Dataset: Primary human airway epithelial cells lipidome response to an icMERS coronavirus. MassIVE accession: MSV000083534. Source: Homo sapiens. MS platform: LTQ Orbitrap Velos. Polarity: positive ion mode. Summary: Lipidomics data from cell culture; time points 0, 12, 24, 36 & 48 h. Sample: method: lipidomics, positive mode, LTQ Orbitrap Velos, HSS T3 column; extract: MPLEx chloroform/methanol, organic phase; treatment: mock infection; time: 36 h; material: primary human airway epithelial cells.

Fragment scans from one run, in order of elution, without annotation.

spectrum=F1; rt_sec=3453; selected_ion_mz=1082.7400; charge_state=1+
Product m/z, I(rel)
576.679, 828
577.662, 2010
578.727, 1527
902.777, 961
919.935, 404
920.749, 782
1064.846, 10000
END

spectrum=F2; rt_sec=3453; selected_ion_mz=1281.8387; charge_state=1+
Product m/z, I(rel)
297.135, 353
630.689, 1414
648.990, 972
720.449, 4053
924.817, 3008
990.958, 2632
1046.020, 1393
1096.979, 1733
1212.668, 3113
1264.314, 8403
1265.250, 565
1281.857, 10000
END

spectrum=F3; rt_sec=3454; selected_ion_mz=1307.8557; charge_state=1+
Product m/z, I(rel)
369.300, 1454
654.779, 2555
692.957, 603
770.869, 995
786.748, 779
798.858, 852
812.611, 4526
890.339, 3845
998.957, 1608
1007.931, 1586
1014.887, 3862
1015.910, 4209
1016.903, 10000
1028.070, 2477
1104.937, 504
1105.866, 1108
1215.306, 986
1218.789, 3336
1223.018, 2286
1226.886, 926
1249.308, 3805
1289.940, 2765
END

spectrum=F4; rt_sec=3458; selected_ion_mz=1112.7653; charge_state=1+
Product m/z, I(rel)
282.346, 991
311.344, 1611
442.309, 635
499.610, 1075
508.553, 883
509.601, 1348
510.247, 2013
512.298, 1763
526.460, 2668
608.708, 4321
610.734, 1819
626.834, 6147
675.624, 801
738.913, 535
745.701, 1990
752.263, 3027
788.859, 2766
816.739, 509
950.883, 5327
992.832, 1407
1000.721, 1747
1039.079, 1020
1053.774, 1367
1065.227, 1776
1076.684, 1637
1095.166, 2686
1095.975, 4683
1112.765, 10000
END

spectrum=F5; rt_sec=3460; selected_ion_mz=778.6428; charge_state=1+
Product m/z, I(rel)
184.073, 10000
185.077, 2830
186.077, 2489
187.081, 557
END

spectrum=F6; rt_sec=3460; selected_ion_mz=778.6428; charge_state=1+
Product m/z, I(rel)
184.038, 2537
185.003, 956
186.058, 665
388.310, 573
389.246, 456
390.316, 995
391.283, 924
392.299, 574
403.480, 453
416.328, 437
417.396, 488
421.464, 1023
593.680, 818
637.662, 10000
720.771, 817
735.591, 620
743.611, 602
760.754, 1335
END

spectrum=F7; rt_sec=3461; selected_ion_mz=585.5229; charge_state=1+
Product m/z, I(rel)
271.264, 617
277.342, 955
279.321, 8225
284.327, 1009
287.326, 988
299.346, 1033
305.250, 1097
312.322, 570
440.540, 1442
455.539, 729
468.573, 1442
469.539, 808
482.714, 1249
483.700, 750
496.686, 1183
497.668, 943
510.711, 1557
511.687, 1455
524.640, 1590
525.690, 773
528.622, 701
529.558, 2328
538.672, 1190
539.676, 977
549.659, 586
566.706, 8467
567.667, 10000
568.524, 644
END

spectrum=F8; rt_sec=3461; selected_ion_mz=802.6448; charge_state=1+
Product m/z, I(rel)
184.014, 10000
185.021, 1803
603.600, 947
617.598, 1664
661.763, 1093
743.764, 978
744.611, 6289
784.699, 2465
END

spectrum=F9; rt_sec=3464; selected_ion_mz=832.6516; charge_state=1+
Product m/z, I(rel)
146.981, 649
184.073, 10000
185.076, 1523
186.077, 957
246.088, 5024
649.513, 1227
END

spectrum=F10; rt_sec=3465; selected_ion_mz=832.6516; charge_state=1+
Product m/z, I(rel)
184.068, 2123
185.070, 910
246.053, 3220
281.022, 534
355.154, 794
468.346, 520
469.416, 757
494.450, 418
587.562, 1077
645.713, 508
647.665, 4246
649.678, 1464
691.602, 1199
747.826, 421
772.481, 553
773.609, 10000
774.773, 2354
789.656, 775
814.816, 1836
815.903, 560
END

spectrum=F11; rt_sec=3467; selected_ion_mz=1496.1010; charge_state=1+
Product m/z, I(rel)
363.310, 1024
364.299, 1027
390.318, 1753
603.593, 10000
629.619, 8745
720.025, 635
720.680, 6396
721.665, 6509
722.675, 1282
726.559, 3240
734.763, 1220
735.633, 1099
736.626, 447
744.584, 7515
751.568, 593
752.695, 7627
770.057, 960
770.661, 7002
774.679, 3638
775.706, 4634
776.760, 1479
788.685, 1209
789.709, 980
957.809, 576
958.839, 784
992.919, 2236
1018.997, 452
END

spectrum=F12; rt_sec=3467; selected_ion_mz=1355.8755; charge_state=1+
Product m/z, I(rel)
569.663, 1075
581.677, 1448
636.528, 1455
667.025, 4082
720.813, 1095
730.303, 758
740.794, 1292
744.810, 3688
746.647, 422
762.786, 1873
767.579, 1065
787.738, 4215
788.866, 2807
797.637, 1138
975.996, 862
989.826, 2005
990.880, 8127
1013.832, 1795
1064.964, 10000
1153.062, 4769
1153.789, 765
1194.073, 1535
1297.837, 1006
1311.325, 2252
1324.688, 572
1337.356, 1578
1338.171, 3304
END
